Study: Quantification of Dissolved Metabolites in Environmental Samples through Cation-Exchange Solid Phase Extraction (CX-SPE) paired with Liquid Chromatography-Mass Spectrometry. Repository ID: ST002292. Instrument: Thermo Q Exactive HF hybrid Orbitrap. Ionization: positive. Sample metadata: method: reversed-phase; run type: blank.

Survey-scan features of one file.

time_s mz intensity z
44 239.064 7.9e4 -
44 222.998 7.8e4 -
44 343.944 6.5e4 -
44 245.023 6.3e4 -
44 119.961 2.8e5 -
44 170.096 2.3e5 -
44 180.989 2.2e5 -
44 129.091 1.4e5 -
44 181.642 1.3e5 -
44 256.080 1.2e5 -
44 277.953 1.2e5 -
44 153.127 1.0e5 -
44 128.057 9.5e4 -
44 134.056 9.3e4 -
44 221.154 8.2e4 -
44 121.065 7.7e4 -
44 137.025 7.2e4 -
44 153.091 6.8e4 -
45 212.074 4.2e5 1
45 96.053 3.0e5 -
45 217.572 2.4e5 -
45 204.033 1.9e5 -
45 356.059 1.7e5 -
45 168.025 1.7e5 -
45 144.138 1.7e5 -
45 238.085 1.6e5 -
45 157.061 1.1e5 -
45 231.043 1.1e5 -
45 186.185 1.0e5 -
45 309.106 8.5e4 -
45 228.232 8.2e4 -
45 226.053 7.5e4 -
45 133.065 7.1e4 -
45 303.007 6.5e4 -
45 137.971 2.4e5 -
45 178.998 2.4e5 -
45 129.102 1.8e5 -
45 115.948 1.6e5 -
45 150.964 1.5e5 -
45 127.075 1.4e5 -
45 97.005 1.3e5 -
45 187.006 9.5e4 -
45 134.118 8.4e4 -
45 176.960 8.3e4 -
45 192.123 7.0e4 -
45 139.049 6.9e4 -
45 114.092 4.6e5 -
45 215.087 3.3e5 -
45 210.074 1.9e5 -
45 136.018 1.6e5 -
45 125.096 1.5e5 -
45 101.079 1.2e5 -
45 236.985 1.1e5 -
45 199.029 9.8e4 -
45 176.092 9.7e4 -
45 123.117 8.7e4 -
45 171.138 8.1e4 -
45 148.039 6.8e4 -
46 180.382 2.6e5 -
46 173.030 2.5e5 -
46 181.644 2.4e5 -
46 238.965 2.1e5 -
46 272.022 2.0e5 -
46 196.061 2.0e5 -
46 161.092 1.9e5 -
46 151.112 1.7e5 -
46 133.061 1.6e5 -
46 163.001 1.6e5 -
46 159.076 1.5e5 -
46 160.097 1.4e5 -
46 169.122 1.3e5 -
46 104.968 1.2e5 -
46 202.107 1.0e5 -
46 159.055 8.8e4 -
46 170.985 7.8e4 -
46 100.510 7.8e4 -
46 209.201 7.4e4 -
46 109.040 6.9e4 -
46 184.060 6.4e4 -
46 261.980 4.4e5 -
46 100.937 3.8e5 -
46 165.988 3.8e5 -
46 127.050 3.7e5 -
46 132.066 2.6e5 -
46 162.112 2.4e5 -
46 220.954 1.6e5 -
46 115.050 1.5e5 -
46 142.086 1.4e5 -
46 260.001 1.2e5 -
46 223.014 1.2e5 -
46 170.081 1.1e5 -
46 134.045 1.0e5 -
46 135.011 9.5e4 -
46 130.526 9.1e4 -
46 140.070 8.9e4 -
46 137.060 8.9e4 -
46 189.087 8.4e4 -
46 352.027 7.5e4 -
46 172.108 7.5e4 -
46 137.096 7.4e4 -
46 130.065 7.3e4 -
46 274.038 7.1e4 -
46 101.116 6.8e4 -
46 210.019 2.7e5 -
46 129.066 2.6e5 -
46 218.974 2.4e5 -
46 147.031 1.8e5 -
46 110.522 1.6e5 -
46 152.995 1.6e5 -
46 143.031 1.5e5 -
46 142.034 1.3e5 -
46 171.006 1.3e5 -
46 168.066 1.2e5 -
46 194.975 1.0e5 -
46 178.002 8.9e4 -
46 106.948 8.6e4 -
46 416.216 8.4e4 -
46 171.055 8.2e4 -
46 153.066 7.7e4 -
46 278.027 3.6e5 -
46 172.956 3.2e5 -
46 102.536 3.0e5 -
46 122.547 2.8e5 -
46 111.969 2.3e5 -
46 208.039 2.0e5 -
46 223.010 2.0e5 -
46 167.998 1.9e5 -
46 192.976 1.6e5 -
46 112.018 1.5e5 -
46 171.034 1.5e5 -
46 129.979 1.3e5 -
46 162.076 1.3e5 -
46 125.002 1.3e5 -
46 148.060 1.1e5 -
46 135.081 1.0e5 -
46 97.515 1.0e5 -
46 153.033 9.8e4 -
46 169.960 8.9e4 -
46 186.019 8.6e4 -
46 179.064 8.5e4 -
46 247.013 8.5e4 -
46 165.994 8.5e4 -
46 174.953 8.3e4 -
46 98.995 7.5e4 -
46 237.000 7.5e4 -
46 156.077 7.3e4 -
46 90.916 7.2e4 -
46 184.964 6.1e4 -
47 123.041 4.9e5 -
47 201.033 4.4e5 -
47 161.012 3.7e5 -
47 126.972 3.6e5 -
47 148.018 3.5e5 -
47 176.013 2.5e5 -
47 339.069 2.0e5 -
47 99.513 2.0e5 -
47 219.029 2.0e5 -
47 179.022 1.6e5 -
47 187.002 1.3e5 -
47 104.031 1.3e5 -
47 196.013 1.3e5 -
47 149.940 1.2e5 -
47 171.076 1.1e5 -
47 193.989 1.1e5 -
47 193.029 1.0e5 -
47 105.531 9.1e4 -
47 151.950 8.3e4 -
47 293.999 8.2e4 -
47 165.091 7.6e4 -
47 117.960 7.5e4 -
47 238.067 7.4e4 -
47 186.045 7.0e4 -
47 234.947 6.9e4 -
47 141.983 6.3e4 -
47 136.994 3.3e5 -
47 162.007 2.4e5 -
47 202.039 2.4e5 -
47 112.051 2.2e5 -
47 196.048 2.0e5 -
47 135.044 1.9e5 -
47 139.988 1.8e5 -
47 105.021 1.3e5 -
47 132.004 1.2e5 -
47 163.039 1.1e5 -
47 93.513 9.2e4 -
47 125.534 8.4e4 -
47 92.523 8.1e4 -
47 168.992 7.9e4 -
47 319.054 7.5e4 -
47 148.112 7.4e4 -
47 168.029 1.3e5 -
47 195.993 1.2e5 -
47 94.046 8.9e4 -
47 200.996 7.9e4 -
47 99.014 7.8e4 -
47 102.531 7.8e4 -
47 169.046 6.9e4 -
47 200.038 6.6e4 -
48 111.021 2.9e5 -
48 218.970 1.6e5 -
48 156.991 1.5e5 -
48 195.968 1.4e5 -
48 195.027 8.9e4 -
48 218.529 8.8e4 -
48 382.997 8.6e4 -
48 118.050 8.6e4 -
48 183.988 7.4e4 -
48 147.040 6.6e4 -
48 97.040 4.4e5 -
48 100.040 2.9e5 -
48 397.019 1.9e5 -
48 257.545 1.7e5 -
48 336.032 1.6e5 -
48 246.037 1.6e5 -
48 409.013 1.4e5 -
48 153.055 1.3e5 -
48 480.014 7.9e4 -
48 174.007 7.2e4 -
48 130.050 2.4e5 -
48 234.031 1.4e5 -
48 276.971 1.4e5 -
48 549.036 1.3e5 -
48 473.005 1.1e5 -
48 273.979 1.0e5 -
48 317.997 9.7e4 -
48 391.002 9.1e4 -
48 236.533 8.9e4 -
48 391.011 7.4e4 -
48 415.030 7.0e4 -
49 176.001 4.7e5 -
49 171.993 3.1e5 -
49 104.046 2.0e5 -
49 188.563 1.9e5 -
49 245.018 1.6e5 -
49 323.059 1.3e5 -
49 254.544 1.3e5 -
49 205.010 1.2e5 -
49 291.990 1.0e5 -
49 104.035 1.0e5 -
49 406.975 8.8e4 -
49 450.039 8.3e4 -
49 303.517 8.2e4 -
49 114.964 7.6e4 -
49 374.040 6.9e4 -
49 125.082 6.6e4 -
49 182.050 6.4e4 -
49 99.532 3.5e5 -
49 224.504 3.0e5 -
49 152.071 2.5e5 -
49 372.029 2.1e5 -
49 226.025 2.0e5 -
49 130.967 1.8e5 -
49 217.028 1.3e5 -
49 302.546 1.2e5 -
49 437.008 1.2e5 -
49 743.051 1.1e5 -
49 217.534 8.1e4 -
49 114.039 7.5e4 -
49 157.028 7.2e4 -
49 442.951 6.8e4 -
49 248.051 6.5e4 -
49 167.045 3.7e5 -
49 128.951 3.3e5 -
49 218.984 1.5e5 -
49 229.043 1.4e5 -
49 249.036 9.2e4 -
49 208.529 8.0e4 -
49 197.067 7.9e4 -
49 294.981 7.4e4 -
49 100.510 7.1e4 -
49 189.060 7.1e4 -
49 140.050 6.7e4 -
50 199.988 4.0e5 -
50 175.108 2.9e5 -
50 103.087 1.8e5 -
50 214.015 1.7e5 -
50 126.055 1.2e5 -
50 152.118 1.2e5 -
50 125.037 8.1e4 -
50 97.969 7.9e4 -
50 155.081 7.3e4 -
50 177.958 6.7e4 -
50 111.985 6.6e4 -
50 178.991 6.6e4 -
50 225.025 6.4e4 -
50 281.497 6.4e4 -
50 151.035 4.4e5 -
50 185.023 4.1e5 -
50 109.023 1.2e5 -
50 227.983 8.7e4 -
50 433.032 8.0e4 -
50 111.541 7.4e4 -
50 155.107 6.6e4 -
50 173.092 3.0e5 -
50 273.127 1.5e5 -
50 143.107 1.2e5 -
50 363.043 9.2e4 -
50 340.027 8.0e4 -
50 180.990 7.9e4 -
50 180.044 7.8e4 -
50 131.930 7.5e4 -
50 208.575 6.1e4 -
50 202.017 4.5e5 -
50 148.977 2.8e5 -
50 114.972 2.0e5 -
50 169.977 1.6e5 -
50 110.522 1.5e5 -
50 322.017 1.2e5 -
51 176.972 3.4e5 -
51 139.982 1.3e5 -
51 185.559 1.2e5 -
51 152.107 6.9e4 -
51 116.107 3.9e5 -
51 136.051 2.4e5 -
52 216.095 3.7e5 -
52 204.967 6.7e4 -
52 107.071 1.2e5 -
52 124.097 9.5e4 -
52 167.963 9.3e4 -
52 172.977 9.2e4 -
52 145.000 7.7e4 -
52 238.067 6.7e4 -
52 191.023 1.4e5 -
52 200.972 1.3e5 -
52 184.540 1.3e5 -
52 316.053 1.1e5 -
52 102.532 7.1e4 -
53 141.074 1.8e5 -
53 156.040 1.0e5 -
53 146.118 8.5e4 -
53 295.006 4.9e5 1
53 255.011 2.7e5 -
53 313.016 2.1e5 -
53 310.978 1.6e5 -
53 218.970 1.2e5 -
53 195.959 9.7e4 -
53 97.008 8.1e4 -
53 143.118 7.9e4 -
53 110.009 7.7e4 -
53 231.995 7.6e4 -
53 219.047 4.7e5 -
53 146.092 4.5e5 -
53 128.019 3.1e5 -
53 120.981 2.7e5 -
53 271.990 2.4e5 -
53 290.000 2.0e5 -
53 180.087 1.8e5 -
53 164.071 1.2e5 -
53 126.091 1.2e5 -
53 217.028 1.1e5 -
53 167.093 9.4e4 -
53 299.985 9.2e4 -
53 168.565 8.2e4 -
53 255.043 7.0e4 -
53 229.072 6.4e4 -
54 127.087 4.7e5 -
54 97.084 3.9e5 -
54 99.068 3.7e5 -
54 90.948 2.1e5 -
54 143.082 1.7e5 -
54 184.986 1.4e5 -
54 133.099 1.2e5 -
54 170.081 3.5e5 -
54 274.038 3.3e5 -
54 367.071 2.9e5 -
54 99.056 2.2e5 -
54 211.108 2.1e5 -
54 127.050 2.0e5 -
54 104.107 1.9e5 -
54 150.055 1.8e5 -
54 156.102 1.7e5 -
54 272.022 1.6e5 -
54 167.045 1.3e5 -
54 112.051 1.2e5 -
54 199.108 1.1e5 -
54 169.061 1.0e5 -
54 174.076 8.7e4 -
54 151.087 8.5e4 -
54 95.802 3.2e5 -
54 173.100 3.1e5 -
54 96.289 2.9e5 -
54 102.128 2.8e5 -
54 275.985 1.4e5 -
54 324.013 1.3e5 -
54 196.097 1.2e5 -
54 101.108 1.2e5 -
54 880.851 1.1e5 -
54 149.035 1.1e5 -
54 246.007 1.1e5 -
54 208.097 9.9e4 -
54 199.071 9.6e4 -
54 214.903 9.1e4 -
55 430.513 4.7e5 -
55 380.026 4.5e5 -
55 657.062 4.5e5 -
55 659.540 4.4e5 -
55 122.060 3.9e5 -
55 160.097 3.7e5 -
55 440.973 3.5e5 -
55 764.035 3.3e5 -
